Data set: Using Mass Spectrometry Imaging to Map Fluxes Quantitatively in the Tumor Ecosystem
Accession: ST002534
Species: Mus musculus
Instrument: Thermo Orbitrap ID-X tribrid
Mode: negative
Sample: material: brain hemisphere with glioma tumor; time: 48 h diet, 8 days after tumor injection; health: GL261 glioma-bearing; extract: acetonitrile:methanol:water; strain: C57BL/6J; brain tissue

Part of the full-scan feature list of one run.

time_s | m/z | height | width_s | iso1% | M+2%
442 | 239.077 | 6.7e3 | 11 | - | -
442 | 275.022 | 6.4e3 | 9 | - | -
442 | 320.068 | 5.7e3 | 7 | - | -
442 | 230.991 | 4.8e3 | 13 | - | -
442 | 72.017 | 4.7e3 | 11 | - | -
442 | 198.918 | 4.6e3 | 22 | - | -
442 | 201.038 | 4.2e3 | 11 | - | -
442 | 125.024 | 4.2e3 | 11 | - | -
442 | 300.979 | 3.9e3 | 7 | - | -
442 | 283.053 | 3.2e3 | 7 | - | -
442 | 182.066 | 3.2e3 | 9 | - | -
442 | 74.991 | 2.9e3 | 18 | - | -
442 | 167.066 | 2.9e3 | 11 | - | -
442 | 184.073 | 2.9e3 | 9 | - | -
442 | 217.989 | 2.6e3 | 9 | - | -
442 | 320.076 | 2.6e3 | 7 | - | -
442 | 357.948 | 2.3e3 | 26 | - | -
442 | 356.861 | 2.2e3 | 13 | - | -
442 | 394.069 | 2.2e3 | 7 | - | -
442 | 223.046 | 2.2e3 | 15 | - | -
442 | 259.971 | 2.2e3 | 21 | - | -
442 | 73.021 | 2.1e3 | 9 | - | -
442 | 358.003 | 2.1e3 | 7 | - | -
442 | 274.872 | 2.1e3 | 13 | - | -
442 | 72.993 | 2.0e3 | 9 | - | -
442 | 113.024 | 1.9e3 | 9 | - | -
442 | 359.007 | 1.8e3 | 7 | - | -
444 | 259.023 | 3.0e4 | 9 | - | -
444 | 94.980 | 2.1e4 | 13 | - | -
444 | 76.969 | 1.6e4 | 15 | - | -
444 | 139.043 | 1.3e4 | 7 | - | -
444 | 194.906 | 1.2e4 | 9 | - | -
444 | 395.065 | 1.1e4 | 7 | - | -
444 | 299.015 | 8.6e3 | 11 | - | -
444 | 83.025 | 6.6e3 | 33 | - | -
444 | 359.120 | 5.3e3 | 7 | - | -
444 | 560.142 | 4.9e3 | 11 | - | -
444 | 92.022 | 4.7e3 | 11 | - | -
444 | 278.982 | 4.6e3 | 9 | - | -
444 | 360.010 | 2.9e3 | 9 | - | -
